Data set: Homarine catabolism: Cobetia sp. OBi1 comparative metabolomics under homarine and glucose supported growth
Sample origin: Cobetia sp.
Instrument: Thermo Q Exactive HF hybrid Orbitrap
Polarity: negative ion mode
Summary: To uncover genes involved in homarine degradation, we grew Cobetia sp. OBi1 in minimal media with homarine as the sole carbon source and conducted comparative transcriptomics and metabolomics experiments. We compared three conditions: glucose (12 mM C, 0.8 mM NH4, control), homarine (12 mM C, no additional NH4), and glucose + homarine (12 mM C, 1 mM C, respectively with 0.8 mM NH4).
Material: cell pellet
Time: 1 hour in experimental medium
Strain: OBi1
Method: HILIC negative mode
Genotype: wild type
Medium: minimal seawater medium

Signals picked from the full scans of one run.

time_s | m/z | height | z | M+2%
666 | 108.019 | 6.0e4 | - | -
666 | 173.082 | 4.9e4 | - | -
666 | 65.997 | 4.8e4 | - | -
666 | 123.019 | 4.8e4 | - | -
666 | 146.071 | 4.6e4 | - | -
666 | 97.028 | 3.9e4 | - | -
666 | 354.063 | 3.7e4 | - | -
666 | 187.061 | 3.2e4 | - | -
666 | 227.057 | 3.0e4 | - | -
666 | 221.012 | 2.9e4 | - | -
667 | 266.071 | 4.5e4 | - | -
667 | 197.041 | 3.6e4 | - | -
667 | 116.034 | 2.9e4 | - | -
668 | 317.000 | 3.3e4 | - | -
668 | 353.059 | 2.1e5 | - | -
668 | 540.054 | 1.4e5 | 1 | -
668 | 284.099 | 1.1e5 | - | -
668 | 332.028 | 8.0e4 | - | -
668 | 155.946 | 7.6e4 | - | -
668 | 313.931 | 3.9e4 | - | -
668 | 209.934 | 3.6e4 | - | -
668 | 355.055 | 3.0e4 | - | -
669 | 208.934 | 2.9e5 | - | -
669 | 232.924 | 2.7e5 | - | -
669 | 174.954 | 2.2e5 | - | -
669 | 210.931 | 1.1e5 | - | -
669 | 310.902 | 9.8e4 | - | -
669 | 117.927 | 5.1e4 | - | -
669 | 235.121 | 4.2e4 | - | -
670 | 278.000 | 9.6e4 | - | -
670 | 95.984 | 5.6e4 | - | -
670 | 176.025 | 4.7e4 | - | -
670 | 233.924 | 4.2e4 | - | -
671 | 292.891 | 6.1e4 | - | -
671 | 286.912 | 5.2e4 | - | -
671 | 98.955 | 3.3e4 | - | -
672 | 194.939 | 8.4e4 | - | -
672 | 174.961 | 6.5e4 | - | -
672 | 156.943 | 6.3e4 | - | -
672 | 90.970 | 5.3e4 | - | -
672 | 234.921 | 3.0e4 | - | -
673 | 194.905 | 2.3e5 | - | -
673 | 235.953 | 1.1e5 | - | -
673 | 210.038 | 3.0e4 | - | -
674 | 74.993 | 8.0e4 | - | -
674 | 362.022 | 6.3e4 | - | -
674 | 326.097 | 4.7e4 | - | -
674 | 336.898 | 3.5e4 | - | -
675 | 236.030 | 5.0e4 | - | -
675 | 272.883 | 2.9e4 | - | -
676 | 326.109 | 6.6e4 | - | -
676 | 189.053 | 4.2e4 | - | -
677 | 388.014 | 1.2e5 | - | -
677 | 100.076 | 6.0e4 | - | -
677 | 93.523 | 5.8e4 | - | -
677 | 357.091 | 4.9e4 | - | -
677 | 107.933 | 4.8e4 | - | -
677 | 94.963 | 4.7e4 | - | -
678 | 170.045 | 1.6e5 | - | -
679 | 383.084 | 2.0e5 | - | -
680 | 130.040 | 1.6e5 | - | -
680 | 93.008 | 1.5e5 | - | -
680 | 186.078 | 1.3e5 | - | -
680 | 134.864 | 1.0e5 | - | -
680 | 96.056 | 9.7e4 | - | -
680 | 189.077 | 7.0e4 | - | -
681 | 131.035 | 2.8e5 | - | -
681 | 118.040 | 2.2e5 | - | -
681 | 82.029 | 2.1e5 | - | -
681 | 157.051 | 1.9e5 | - | -
681 | 122.035 | 1.9e5 | - | -
681 | 133.051 | 1.9e5 | - | -
681 | 110.035 | 1.9e5 | - | -
681 | 134.035 | 1.7e5 | - | -
681 | 138.066 | 1.5e5 | - | -
681 | 162.066 | 1.5e5 | - | -
681 | 397.988 | 1.4e5 | - | -
681 | 283.638 | 1.0e5 | - | -
681 | 68.024 | 8.3e4 | - | -
681 | 429.104 | 7.7e4 | - | -
681 | 254.698 | 7.2e4 | - | -
682 | 92.049 | 2.7e5 | - | -
682 | 61.017 | 2.0e5 | - | -
682 | 212.132 | 1.3e5 | - | -
682 | 171.019 | 8.7e4 | - | -
682 | 112.014 | 6.4e4 | - | -
683 | 137.939 | 3.0e5 | - | -
683 | 361.102 | 2.6e5 | - | -
683 | 227.032 | 1.3e5 | - | -
683 | 78.966 | 8.1e4 | - | -
683 | 103.998 | 7.0e4 | - | -
683 | 123.008 | 5.3e4 | - | -
684 | 148.112 | 1.5e5 | - | -
684 | 100.003 | 1.3e5 | - | -
684 | 337.906 | 2.8e5 | - | -
684 | 157.122 | 1.5e5 | - | -
684 | 211.277 | 1.1e5 | - | -
684 | 99.008 | 9.6e4 | - | -
684 | 177.077 | 8.2e4 | - | -
684 | 134.071 | 7.3e4 | - | -
684 | 122.024 | 7.3e4 | - | -
684 | 258.080 | 5.6e4 | - | -
685 | 487.365 | 2.1e5 | - | -
685 | 487.344 | 1.2e5 | - | -
685 | 61.027 | 1.2e5 | - | -
685 | 94.029 | 1.0e5 | - | -
685 | 93.019 | 8.6e4 | - | -
686 | 157.011 | 1.2e5 | - | -
686 | 103.052 | 9.3e4 | - | -
686 | 128.008 | 6.6e4 | - | -
686 | 357.134 | 6.3e4 | - | -
686 | 382.550 | 6.1e4 | - | -
687 | 120.056 | 2.7e5 | - | -
687 | 136.051 | 2.6e5 | - | -
687 | 163.062 | 2.6e5 | - | -
687 | 145.589 | 2.5e5 | - | -
687 | 146.503 | 2.4e5 | - | -
687 | 100.039 | 2.3e5 | - | -
687 | 159.066 | 1.6e5 | - | -
687 | 90.009 | 1.5e5 | - | -
687 | 72.008 | 1.4e5 | - | -
687 | 315.070 | 1.2e5 | - | -
688 | 105.045 | 2.5e5 | - | -
688 | 171.067 | 1.9e5 | - | -
688 | 121.051 | 1.9e5 | - | -
688 | 316.084 | 1.7e5 | - | -
688 | 107.024 | 1.5e5 | - | -
688 | 331.055 | 1.3e5 | - | -
688 | 121.040 | 1.2e5 | - | -
688 | 67.029 | 1.2e5 | - | -
688 | 76.003 | 1.1e5 | - | -
688 | 568.205 | 9.3e4 | - | -
688 | 82.960 | 9.2e4 | - | -
689 | 125.899 | 1.6e5 | - | -
689 | 103.061 | 4.9e4 | - | -
690 | 96.008 | 1.7e5 | - | -
690 | 184.001 | 1.1e5 | - | -
690 | 116.071 | 9.4e4 | - | -
690 | 158.016 | 6.3e4 | - | -
691 | 337.063 | 1.3e5 | - | -
691 | 186.025 | 1.2e5 | - | -
691 | 212.019 | 1.1e5 | - | -
691 | 129.031 | 1.0e5 | - | -
691 | 145.061 | 9.8e4 | - | -
691 | 206.163 | 8.2e4 | - | -
691 | 379.978 | 6.4e4 | - | -
692 | 258.038 | 1.1e5 | - | -
693 | 94.996 | 6.2e4 | - | -
694 | 499.199 | 2.3e5 | - | -
694 | 488.162 | 2.1e5 | 1 | -
694 | 399.154 | 9.6e4 | - | -
694 | 245.971 | 8.4e4 | - | -
694 | 243.099 | 8.4e4 | - | -
694 | 298.034 | 8.0e4 | - | -
694 | 326.109 | 7.2e4 | - | -
694 | 247.094 | 5.8e4 | - | -
694 | 129.055 | 5.4e4 | - | -
695 | 341.109 | 3.0e5 | - | -
695 | 465.142 | 1.2e5 | - | -
695 | 355.153 | 7.4e4 | - | -
695 | 109.941 | 5.4e4 | - | -
696 | 266.940 | 1.5e5 | - | -
696 | 280.020 | 7.9e4 | - | -
696 | 416.145 | 6.6e4 | - | -
696 | 389.126 | 5.7e4 | - | -
696 | 249.970 | 5.3e4 | - | -
697 | 188.962 | 1.7e5 | - | -
697 | 61.004 | 1.4e5 | - | -
697 | 116.034 | 5.1e4 | - | -
697 | 95.984 | 5.0e4 | - | -
698 | 122.035 | 1.0e5 | - | -
698 | 61.036 | 7.5e4 | - | -
698 | 146.096 | 5.1e4 | - | -
698 | 135.035 | 4.0e4 | - | -
699 | 572.223 | 9.2e4 | - | -
699 | 273.073 | 5.7e4 | - | -
699 | 143.070 | 4.6e4 | - | -
699 | 128.009 | 4.5e4 | - | -
700 | 486.187 | 2.5e5 | - | -
700 | 392.032 | 6.4e4 | - | -
700 | 348.870 | 5.9e4 | - | -
700 | 375.131 | 5.1e4 | - | -
700 | 91.058 | 3.1e4 | - | -
701 | 301.065 | 2.4e5 | - | -
701 | 156.066 | 1.3e5 | - | -
701 | 185.010 | 4.2e4 | - | -
701 | 474.146 | 4.1e4 | - | -
701 | 108.055 | 3.6e4 | - | -
702 | 108.529 | 1.4e5 | - | -
702 | 160.061 | 1.2e5 | - | -
702 | 215.032 | 7.3e4 | - | -
702 | 266.005 | 6.2e4 | - | -
702 | 382.100 | 5.0e4 | - | -
702 | 323.047 | 4.1e4 | - | -
702 | 195.905 | 3.7e4 | - | -
702 | 112.003 | 3.6e4 | - | -
703 | 66.008 | 2.7e5 | - | -
703 | 122.035 | 2.4e5 | - | -
703 | 97.040 | 2.3e5 | - | -
703 | 76.987 | 1.5e5 | - | -
703 | 245.078 | 1.4e5 | - | -
703 | 175.061 | 1.4e5 | - | -
703 | 93.008 | 1.2e5 | - | -
703 | 147.067 | 1.2e5 | - | -
703 | 134.035 | 1.2e5 | - | -
703 | 65.997 | 1.2e5 | - | -
703 | 69.008 | 1.1e5 | - | -
703 | 177.077 | 1.0e5 | - | -
703 | 149.046 | 9.3e4 | - | -
703 | 84.019 | 9.2e4 | - | -
703 | 133.026 | 8.1e4 | - | -
703 | 198.078 | 8.1e4 | - | -
703 | 187.062 | 7.8e4 | - | -
703 | 173.046 | 6.4e4 | - | -
703 | 84.027 | 5.8e4 | - | -
703 | 139.050 | 5.6e4 | - | -
703 | 159.029 | 5.5e4 | - | -
703 | 112.014 | 5.1e4 | - | -
703 | 171.138 | 5.1e4 | - | -
703 | 93.019 | 4.7e4 | - | -
703 | 166.061 | 4.1e4 | - | -
703 | 169.986 | 3.5e4 | - | -
704 | 306.995 | 4.0e4 | - | -
705 | 227.067 | 5.0e4 | - | -
705 | 68.024 | 3.4e4 | - | -
706 | 300.979 | 4.1e4 | - | -
706 | 594.416 | 3.9e4 | - | -
706 | 132.001 | 3.0e4 | - | -
707 | 194.004 | 7.4e4 | - | -
707 | 327.977 | 4.4e4 | - | -
707 | 205.960 | 4.4e4 | - | -
707 | 329.108 | 3.9e4 | - | -
708 | 156.995 | 2.9e4 | - | -
709 | 383.973 | 1.2e5 | - | -
709 | 134.864 | 3.5e4 | - | -
710 | 114.935 | 2.1e5 | - | -
710 | 141.066 | 1.5e5 | - | -
710 | 208.934 | 1.1e5 | - | -
710 | 157.061 | 4.4e4 | - | -
710 | 300.049 | 2.9e5 | 1 | -
710 | 196.070 | 5.3e4 | - | -
710 | 239.140 | 4.1e4 | - | -
710 | 132.085 | 3.8e4 | - | -
710 | 211.062 | 3.2e4 | - | -
711 | 211.001 | 2.0e5 | - | -
711 | 74.992 | 1.2e5 | - | -
711 | 155.946 | 9.3e4 | - | -
712 | 235.953 | 1.7e5 | - | -
712 | 239.016 | 1.3e5 | - | -
713 | 155.058 | 9.5e4 | - | -
713 | 203.067 | 8.3e4 | - | -
713 | 69.008 | 6.7e4 | - | -
713 | 132.867 | 6.3e4 | - | -
713 | 154.086 | 3.5e4 | - | -
714 | 232.924 | 2.6e5 | - | -
714 | 212.019 | 6.7e4 | - | -
714 | 156.943 | 6.1e4 | - | -
714 | 233.924 | 5.5e4 | - | -
714 | 134.972 | 4.5e4 | - | -
714 | 348.054 | 3.1e4 | - | -
715 | 310.902 | 1.1e5 | 1 | -
715 | 290.068 | 5.0e4 | - | -
715 | 247.093 | 4.6e4 | - | -
715 | 112.039 | 4.6e4 | - | -
715 | 152.046 | 4.4e4 | - | -
715 | 135.030 | 3.8e4 | - | -
715 | 104.034 | 3.8e4 | - | -
715 | 208.020 | 3.6e4 | - | -
715 | 98.035 | 2.9e4 | - | -
716 | 174.954 | 2.1e5 | - | -
716 | 292.891 | 6.7e4 | - | -
716 | 271.023 | 5.9e4 | - | -
716 | 94.962 | 4.1e4 | - | -
716 | 272.883 | 3.9e4 | - | -
716 | 110.024 | 3.6e4 | - | -
717 | 235.121 | 5.1e4 | - | -
717 | 229.083 | 4.7e4 | - | -
717 | 397.988 | 4.1e4 | - | -
717 | 133.059 | 3.5e4 | - | -
717 | 326.961 | 3.4e4 | - | -
717 | 95.219 | 3.2e4 | - | -
717 | 165.077 | 3.1e4 | - | -
717 | 91.980 | 3.0e4 | - | -
717 | 94.740 | 2.9e4 | - | -
718 | 131.035 | 2.0e5 | - | -
718 | 122.035 | 1.5e5 | - | -
718 | 116.024 | 6.4e4 | - | -
718 | 134.071 | 6.0e4 | - | -
718 | 133.040 | 4.8e4 | - | -
718 | 190.073 | 4.5e4 | - | -
718 | 135.055 | 4.5e4 | - | -
718 | 202.073 | 4.5e4 | - | -
718 | 161.082 | 4.2e4 | - | -
718 | 123.019 | 4.0e4 | - | -
718 | 140.045 | 3.6e4 | - | -
718 | 234.921 | 3.5e4 | - | -
719 | 429.125 | 9.4e4 | - | -
719 | 61.002 | 7.9e4 | - | -
719 | 108.055 | 4.3e4 | - | -
720 | 212.017 | 9.3e4 | - | -
720 | 296.086 | 7.9e4 | - | -
720 | 313.931 | 7.2e4 | - | -
720 | 192.988 | 7.0e4 | - | -
720 | 107.933 | 6.9e4 | - | -
720 | 248.078 | 5.3e4 | - | -
720 | 139.937 | 4.0e4 | - | -
720 | 300.904 | 3.0e4 | - | -
720 | 185.010 | 3.0e4 | - | -
720 | 188.939 | 3.0e4 | - | -
723 | 249.970 | 4.7e4 | - | -
723 | 135.035 | 4.0e4 | - | -
724 | 245.114 | 1.1e5 | - | -
724 | 131.035 | 9.1e4 | - | -
724 | 123.008 | 3.9e4 | - | -
725 | 87.019 | 1.4e5 | - | -
725 | 134.046 | 1.1e5 | - | -
725 | 234.932 | 5.8e4 | - | -
725 | 93.019 | 3.1e4 | - | -
726 | 320.995 | 9.3e4 | - | -
727 | 85.028 | 2.3e5 | - | -
727 | 212.133 | 7.2e4 | - | -
727 | 169.011 | 6.7e4 | - | -
727 | 328.981 | 6.6e4 | - | -
727 | 251.003 | 5.6e4 | - | -
728 | 99.008 | 3.0e5 | - | -
728 | 114.935 | 2.2e5 | - | -
728 | 102.026 | 1.9e5 | - | -
728 | 120.037 | 1.7e5 | - | -
728 | 337.056 | 1.4e5 | - | -
728 | 61.004 | 5.9e4 | - | -
728 | 284.268 | 5.7e4 | - | -
728 | 336.898 | 5.0e4 | - | -
729 | 61.027 | 7.8e4 | - | -
729 | 173.011 | 6.3e4 | - | -
729 | 91.039 | 4.2e4 | - | -
729 | 139.000 | 3.6e4 | - | -
730 | 316.045 | 3.0e5 | 1 | -
731 | 170.009 | 1.1e5 | - | -
731 | 313.044 | 1.0e5 | - | -
731 | 103.998 | 8.4e4 | - | -
731 | 192.997 | 8.4e4 | - | -
731 | 338.027 | 4.3e4 | - | -
731 | 195.905 | 3.2e4 | - | -
731 | 120.019 | 2.9e4 | - | -
732 | 167.996 | 5.3e4 | - | -
732 | 80.973 | 4.3e4 | - | -
732 | 345.011 | 3.7e4 | - | -
733 | 231.098 | 1.4e5 | - | -
733 | 144.056 | 6.6e4 | - | -
733 | 324.032 | 6.6e4 | - | -
733 | 346.872 | 5.1e4 | - | -
733 | 169.097 | 3.8e4 | - | -
734 | 628.055 | 5.1e4 | - | -
734 | 246.968 | 4.4e4 | - | -
734 | 178.071 | 3.8e4 | - | -
735 | 302.534 | 2.2e5 | 2 | -
735 | 172.062 | 5.6e4 | - | -
735 | 233.077 | 5.5e4 | - | -
735 | 174.961 | 5.1e4 | - | -
735 | 184.062 | 4.6e4 | - | -
735 | 158.046 | 3.5e4 | - | -
735 | 215.082 | 2.9e4 | - | -
735 | 324.945 | 2.9e4 | - | -
736 | 168.990 | 2.3e5 | - | -
736 | 166.995 | 6.7e4 | - | -
736 | 227.057 | 3.6e4 | - | -
736 | 185.082 | 3.4e4 | - | -
737 | 137.990 | 9.7e4 | - | -
737 | 334.033 | 3.4e4 | - | -
737 | 142.980 | 3.2e4 | - | -
738 | 197.021 | 1.0e5 | - | -
738 | 298.970 | 7.0e4 | - | -
738 | 318.979 | 6.6e4 | - | -
738 | 173.046 | 5.2e4 | - | -
738 | 119.024 | 4.3e4 | - | -
739 | 135.055 | 4.1e4 | - | -
739 | 227.038 | 3.9e4 | - | -
739 | 183.067 | 3.4e4 | - | -
739 | 221.154 | 3.1e4 | - | -
740 | 499.171 | 1.1e5 | - | -
740 | 523.147 | 3.7e4 | - | -
741 | 190.073 | 5.1e4 | - | -
741 | 143.034 | 4.0e4 | - | -
741 | 375.119 | 3.2e4 | - | -
741 | 215.082 | 2.9e4 | - | -
742 | 399.154 | 8.4e4 | - | -
742 | 459.114 | 4.3e4 | - | -
742 | 374.128 | 4.1e4 | - | -
742 | 415.141 | 4.1e4 | - | -
742 | 311.902 | 3.4e4 | - | -
742 | 119.060 | 3.2e4 | - | -
743 | 122.035 | 1.2e5 | - | -
743 | 165.077 | 4.6e4 | - | -
743 | 473.083 | 4.4e4 | - | -
743 | 161.082 | 4.1e4 | - | -
743 | 164.082 | 3.6e4 | - | -
743 | 351.143 | 3.5e4 | - | -
743 | 156.056 | 3.1e4 | - | -
744 | 416.145 | 2.4e5 | - | -
744 | 159.011 | 4.4e4 | - | -
